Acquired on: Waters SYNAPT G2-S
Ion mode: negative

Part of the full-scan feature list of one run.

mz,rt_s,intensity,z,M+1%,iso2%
417.095,116,1.0e3,-,-,-
183.027,116,9.0e2,-,-,-
175.060,116,5.9e2,-,-,-
347.053,119,1.3e3,-,-,-
403.115,119,1.3e3,-,-,-
157.013,119,1.1e3,-,-,-
103.003,119,1.1e3,-,-,-
443.111,119,9.0e2,-,-,-
423.122,119,7.5e2,-,-,-
183.065,119,6.7e2,-,-,-
387.085,123,1.3e3,-,-,-
290.066,123,1.2e3,-,-,-
417.132,128,1.1e3,-,-,-
453.095,128,1.1e3,-,-,-
565.104,128,1.0e3,-,-,-
381.076,131,1.5e3,-,-,-
315.013,136,1.6e3,-,-,-
257.100,136,1.3e3,-,-,-
281.098,136,1.3e3,-,-,-
440.121,136,1.1e3,-,-,-
446.202,136,1.0e3,-,-,-
381.134,140,1.3e3,-,-,-
449.136,145,1.2e3,-,-,-
329.155,145,1.1e3,-,-,-
373.144,145,6.7e2,-,-,-
394.076,148,1.2e3,-,-,-
153.091,148,1.0e3,-,-,-
299.019,148,9.4e2,-,-,-
459.178,148,5.8e2,-,-,-
457.163,152,1.0e3,-,-,-
381.114,152,7.7e2,-,-,-
151.075,152,6.5e2,-,-,-
411.085,157,1.4e3,-,-,-
409.106,157,1.3e3,-,-,-
245.137,157,1.3e3,-,-,-
431.220,157,1.3e3,-,-,-
429.168,157,9.3e2,-,-,-
463.208,157,5.5e2,-,-,-
441.131,160,1.5e3,-,-,-
411.122,160,1.4e3,-,-,-
447.177,160,1.4e3,-,-,-
335.148,160,1.3e3,-,-,-
261.071,160,8.8e2,-,-,-
313.034,160,7.3e2,-,-,-
114.027,165,1.2e3,-,-,-
569.119,177,1.2e3,-,-,-
477.094,180,1.6e3,-,-,-
345.114,180,6.0e2,-,-,-
164.070,185,1.5e3,-,-,-
221.078,185,1.4e3,-,-,-
229.106,185,7.8e2,-,-,-
455.146,185,7.2e2,-,-,-
417.167,185,5.4e2,-,-,-
485.153,185,3.5e2,-,-,-
469.158,189,1.4e3,-,-,-
188.045,189,9.4e2,-,-,-
329.119,189,8.6e2,-,-,-
331.135,189,6.7e2,-,-,-
449.100,189,6.6e2,-,-,-
315.176,189,5.9e2,-,-,-
299.157,193,1.4e3,-,-,-
203.127,193,1.2e3,-,-,-
188.984,193,7.2e2,-,-,-
346.128,193,6.8e2,-,-,-
419.183,193,5.4e2,-,-,-
475.211,193,2.9e2,-,-,-
527.238,197,1.2e3,-,-,-
398.107,197,1.2e3,-,-,-
211.059,197,1.1e3,-,-,-
309.127,197,1.1e3,-,-,-
271.024,197,9.6e2,-,-,-
469.123,197,8.7e2,-,-,-
246.036,197,8.4e2,-,-,-
185.117,202,8.4e2,-,-,-
251.087,202,7.6e2,-,-,-
269.098,202,7.6e2,-,-,-
307.112,202,7.1e2,-,-,-
451.116,202,6.8e2,-,-,-
509.154,202,5.4e2,-,-,-
332.112,202,5.2e2,-,-,-
419.088,202,4.3e2,-,-,-
497.188,205,1.0e3,1,37,-
370.081,205,8.1e2,-,-,-
313.161,209,1.3e3,-,-,-
283.115,209,9.3e2,-,-,-
521.151,209,9.2e2,-,-,-
539.160,209,3.7e2,-,-,-
311.144,209,3.3e2,-,-,-
157.012,209,3.2e2,-,-,-
269.137,213,1.5e3,-,-,-
443.145,213,1.4e3,-,-,-
411.194,213,1.3e3,-,-,-
179.070,213,1.1e3,-,-,-
162.021,213,7.5e2,-,-,-
493.162,213,6.4e2,-,-,-
163.074,213,6.2e2,-,-,-
441.129,213,4.8e2,-,-,-
281.135,217,8.0e2,-,-,-
217.046,217,7.7e2,-,-,-
429.039,217,6.9e2,-,-,-
407.220,217,5.4e2,-,-,-
311.018,217,4.4e2,-,-,-
339.138,217,2.8e2,-,-,-
478.167,222,7.9e2,-,-,-
423.120,222,7.0e2,-,-,-
221.025,225,1.4e3,-,-,-
171.101,225,1.3e3,-,-,-
467.146,225,1.1e3,-,-,-
335.129,225,9.5e2,-,-,-
303.083,225,7.5e2,-,-,-
479.145,225,2.7e2,-,-,-
239.126,230,1.2e3,-,-,-
321.150,230,1.1e3,-,-,-
549.143,230,1.1e3,-,-,-
384.168,230,9.5e2,-,-,-
103.004,230,5.0e2,-,-,-
287.090,230,4.2e2,-,-,-
403.226,230,3.5e2,-,-,-
181.049,230,2.4e2,-,-,-
399.122,233,1.6e3,-,-,-
149.060,233,1.1e3,-,-,-
229.142,233,1.0e3,-,-,-
311.143,233,8.3e2,-,-,-
327.049,233,3.8e2,-,-,-
247.094,233,3.4e2,-,-,-
495.101,237,1.3e3,-,-,-
293.098,237,1.0e3,-,-,-
355.133,237,8.4e2,-,-,-
201.021,237,6.7e2,-,-,-
291.121,237,5.4e2,-,-,-
419.089,237,4.0e2,-,-,-
469.163,237,3.7e2,-,-,-
131.034,237,3.4e2,-,-,-
444.149,237,2.5e2,-,-,-
479.107,242,1.1e3,-,-,-
227.126,242,9.2e2,-,-,-
550.112,242,3.1e2,-,-,-
451.150,245,1.3e3,-,-,-
287.146,245,1.2e3,-,-,-
397.106,245,1.1e3,-,-,-
343.080,245,1.0e3,-,-,-
285.166,245,8.1e2,-,-,-
457.197,245,5.0e2,-,-,-
375.159,250,9.4e2,-,-,-
539.237,250,8.2e2,-,-,-
444.190,250,6.6e2,-,-,-
349.182,250,6.6e2,-,-,-
207.929,250,4.1e2,-,-,-
481.234,253,1.1e3,-,-,-
389.136,253,8.4e2,-,-,-
249.076,253,8.1e2,-,-,-
271.872,253,3.2e2,-,-,-
433.103,258,1.4e3,-,-,-
471.176,258,1.2e3,-,-,-
529.115,258,1.1e3,-,-,-
519.136,258,6.9e2,-,-,-
421.107,258,5.4e2,-,-,-
397.850,258,3.0e2,-,-,-
257.136,258,2.8e2,-,-,-
283.024,262,1.2e3,-,-,-
495.174,262,1.1e3,-,-,-
146.960,262,7.9e2,-,-,-
149.906,262,3.9e2,-,-,-
378.912,262,3.6e2,-,-,-
265.140,262,3.3e2,-,-,-
373.143,265,1.2e3,-,-,-
377.174,265,6.1e2,-,-,-
473.178,265,4.1e2,-,-,-
389.139,270,1.3e3,-,-,-
225.111,270,9.1e2,-,-,-
315.176,270,7.8e2,-,-,-
157.012,273,8.0e2,-,-,-
131.034,273,5.0e2,-,-,-
444.181,273,2.9e2,-,-,-
344.147,273,2.4e2,-,-,-
361.180,278,1.3e3,-,-,-
277.161,278,9.8e2,-,-,-
423.158,278,6.1e2,-,-,-
291.084,278,5.0e2,-,-,-
447.119,282,1.3e3,-,-,-
223.095,282,1.2e3,-,-,-
395.088,282,9.9e2,-,-,-
254.915,282,5.0e2,-,-,-
339.862,282,3.5e2,-,-,-
457.161,290,8.4e2,-,-,-
580.033,290,7.7e2,-,-,-
483.125,290,5.8e2,-,-,-
513.053,290,4.8e2,-,-,-
533.093,290,4.6e2,-,-,-
485.063,293,1.2e3,-,-,-
685.075,293,1.2e3,-,-,-
405.104,293,1.1e3,-,-,-
541.252,293,7.4e2,-,-,-
183.101,298,1.2e3,-,-,-
611.253,298,1.0e3,-,-,-
291.119,298,8.2e2,-,-,-
343.133,298,2.9e2,-,-,-
143.934,298,2.3e2,-,-,-
477.203,302,1.1e3,-,-,-
242.941,302,9.4e2,-,-,-
180.971,302,8.5e2,-,-,-
535.202,302,8.3e2,-,-,-
151.922,302,7.9e2,-,-,-
388.162,302,7.3e2,-,-,-
384.928,302,5.4e2,-,-,-
381.111,302,5.0e2,-,-,-
339.859,302,4.3e2,-,-,-
263.098,302,4.2e2,-,-,-
407.840,302,3.6e2,-,-,-
365.883,302,2.4e2,-,-,-
239.125,306,9.5e2,-,-,-
253.103,306,6.6e2,-,-,-
375.161,306,6.0e2,-,-,-
318.130,306,4.6e2,-,-,-
375.869,306,4.1e2,-,-,-
254.922,306,4.1e2,-,-,-
304.908,306,3.8e2,-,-,-
211.906,306,2.8e2,-,-,-
329.868,306,2.7e2,-,-,-
333.088,310,1.5e3,-,-,-
629.026,310,1.2e3,-,-,-
387.194,310,9.6e2,-,-,-
415.188,310,4.6e2,-,-,-
545.082,310,3.2e2,-,-,-
318.040,310,2.7e2,-,-,-
241.103,310,1.8e2,-,-,-
503.144,315,1.2e3,-,-,-
425.134,315,1.1e3,-,-,-
289.881,315,7.6e2,-,-,-
415.151,315,7.3e2,-,-,-
243.877,315,7.1e2,-,-,-
186.928,315,5.4e2,-,-,-
310.925,315,5.4e2,-,-,-
475.826,315,3.3e2,-,-,-
497.229,315,2.7e2,-,-,-
158.977,315,2.6e2,-,-,-
521.149,315,1.8e2,-,-,-
515.200,318,4.7e2,-,-,-
429.128,318,4.6e2,-,-,-
452.914,318,4.6e2,-,-,-
443.184,322,1.3e3,-,-,-
320.149,322,1.2e3,-,-,-
316.943,322,9.8e2,-,-,-
386.182,322,8.6e2,-,-,-
297.132,322,8.0e2,-,-,-
427.111,322,2.8e2,-,-,-
195.911,326,1.1e3,-,-,-
341.153,326,1.1e3,-,-,-
293.146,326,8.2e2,-,-,-
449.096,326,5.2e2,-,-,-
397.852,326,4.5e2,-,-,-
150.914,326,3.1e2,-,-,-
297.896,326,3.1e2,-,-,-
322.907,326,2.9e2,-,-,-
588.885,326,2.3e2,-,-,-
396.996,326,2.1e2,-,-,-
235.923,330,1.4e3,-,-,-
101.941,330,9.9e2,-,-,-
149.060,330,8.8e2,-,-,-
137.096,330,4.7e2,-,-,-
344.014,330,4.0e2,-,-,-
317.875,330,3.3e2,-,-,-
219.063,335,1.4e3,-,-,-
289.063,335,1.3e3,-,-,-
207.929,335,4.3e2,-,-,-
283.046,335,4.2e2,-,-,-
520.902,335,2.9e2,-,-,-
237.904,335,2.2e2,-,-,-
451.112,338,6.4e2,-,-,-
103.003,338,5.9e2,-,-,-
114.027,338,5.0e2,-,-,-
451.116,343,1.3e3,-,-,-
304.910,343,3.2e2,-,-,-
333.130,343,2.4e2,-,-,-
383.127,346,1.5e3,-,-,-
397.143,346,1.5e3,-,-,-
375.159,346,1.4e3,-,-,-
235.041,346,5.5e2,-,-,-
190.926,346,4.0e2,-,-,-
207.064,350,5.1e2,-,-,-
386.145,350,4.1e2,-,-,-
100.933,350,2.8e2,-,-,-
479.241,350,2.5e2,-,-,-
253.104,354,9.8e2,-,-,-
469.124,354,3.7e2,-,-,-
481.119,358,7.3e2,-,-,-
245.137,358,7.2e2,-,-,-
445.162,358,6.7e2,-,-,-
284.146,358,4.3e2,-,-,-
363.196,363,1.1e3,-,-,-
469.198,363,1.0e3,-,-,-
481.192,363,9.8e2,-,-,-
348.143,363,8.6e2,-,-,-
241.141,363,7.9e2,-,-,-
447.119,363,4.1e2,-,-,-
461.135,366,1.1e3,-,-,-
479.143,366,8.0e2,-,-,-
429.129,366,7.7e2,-,-,-
407.220,366,7.7e2,-,-,-
457.160,366,5.9e2,-,-,-
433.143,371,4.6e2,-,-,-
401.192,375,1.2e3,-,-,-
289.102,375,1.2e3,-,-,-
211.095,375,1.2e3,-,-,-
179.106,375,1.1e3,-,-,-
245.078,375,8.9e2,-,-,-
299.145,375,7.4e2,-,-,-
487.208,378,1.4e3,-,-,-
285.167,378,1.2e3,-,-,-
493.159,378,1.2e3,-,-,-
500.208,378,8.0e2,-,-,-
405.169,383,1.6e3,-,-,-
401.173,383,1.3e3,-,-,-
281.135,383,1.2e3,-,-,-
213.147,383,1.1e3,-,-,-
547.263,383,9.7e2,-,-,-
465.169,383,8.5e2,-,-,-
221.079,383,6.6e2,-,-,-
485.190,383,5.4e2,-,-,-
399.195,383,5.1e2,-,-,-
353.117,383,3.3e2,-,-,-
255.157,387,1.5e3,-,-,-
103.003,387,1.3e3,-,-,-
295.150,387,1.1e3,-,-,-
475.188,387,9.3e2,-,-,-
489.205,387,9.3e2,-,-,-
267.157,387,8.2e2,-,-,-
505.159,387,7.6e2,-,-,-
533.284,391,1.5e3,-,-,-
131.034,391,1.5e3,-,-,-
211.132,391,1.5e3,-,-,-
157.013,391,1.0e3,-,-,-
325.160,391,9.3e2,-,-,-
545.248,391,7.2e2,-,-,-
501.223,391,7.2e2,-,-,-
291.118,391,7.2e2,-,-,-
382.123,391,6.8e2,-,-,-
365.190,391,5.7e2,-,-,-
373.180,395,1.6e3,-,-,-
521.228,395,1.5e3,-,-,-
297.167,395,1.3e3,-,-,-
325.197,395,1.2e3,-,-,-
473.192,395,1.1e3,-,-,-
375.196,395,9.1e2,-,-,-
427.227,395,9.0e2,-,-,-
555.268,395,8.5e2,-,-,-
475.246,395,8.0e2,-,-,-
371.237,395,7.8e2,-,-,-
481.159,395,7.6e2,-,-,-
279.156,395,7.0e2,-,-,-
253.178,395,5.0e2,-,-,-
419.184,400,1.5e3,-,-,-
369.221,400,1.4e3,-,-,-
349.196,400,1.4e3,-,-,-
513.219,400,1.4e3,-,-,-
409.179,400,1.4e3,1,30,-
315.176,400,1.3e3,-,-,-
626.345,400,1.0e3,-,-,-
385.216,400,7.7e2,-,-,-
209.116,400,6.6e2,-,-,-
517.251,403,1.4e3,-,-,-
488.249,403,1.3e3,-,-,-
505.197,403,8.9e2,-,-,-
283.151,403,6.3e2,-,-,-
519.307,407,1.4e3,-,-,-
232.057,407,1.3e3,-,-,-
499.244,407,1.3e3,-,-,-
441.131,407,1.3e3,-,-,-
525.184,407,1.1e3,-,-,-
438.150,407,8.5e2,-,-,-
335.144,407,7.4e2,-,-,-
397.162,407,7.2e2,-,-,-
311.182,407,6.0e2,-,-,-
195.911,407,5.7e2,-,-,-
309.166,407,5.4e2,-,-,-
353.194,412,1.0e3,-,-,-
351.212,412,1.0e3,-,-,-
339.176,412,9.4e2,-,-,-
553.253,412,9.1e2,-,-,-
257.172,412,8.5e2,-,-,-
641.339,412,6.8e2,-,-,-
453.240,412,6.7e2,-,-,-
439.223,412,6.2e2,-,-,-
584.220,412,5.9e2,-,-,-
485.265,412,5.9e2,-,-,-
563.157,412,5.6e2,-,-,-
487.279,412,4.1e2,-,-,-
390.182,415,4.6e2,-,-,-
313.198,415,3.6e2,-,-,-
402.188,420,6.9e2,-,-,-
441.241,420,6.1e2,-,-,-
323.183,420,5.1e2,-,-,-
491.275,420,4.2e2,-,-,-
399.177,424,1.5e3,-,-,-
341.192,424,7.2e2,-,-,-
529.288,424,5.9e2,-,-,-
432.223,424,5.5e2,-,-,-
363.172,424,4.6e2,-,-,-
561.219,428,1.4e3,-,-,-
457.160,428,1.4e3,-,-,-
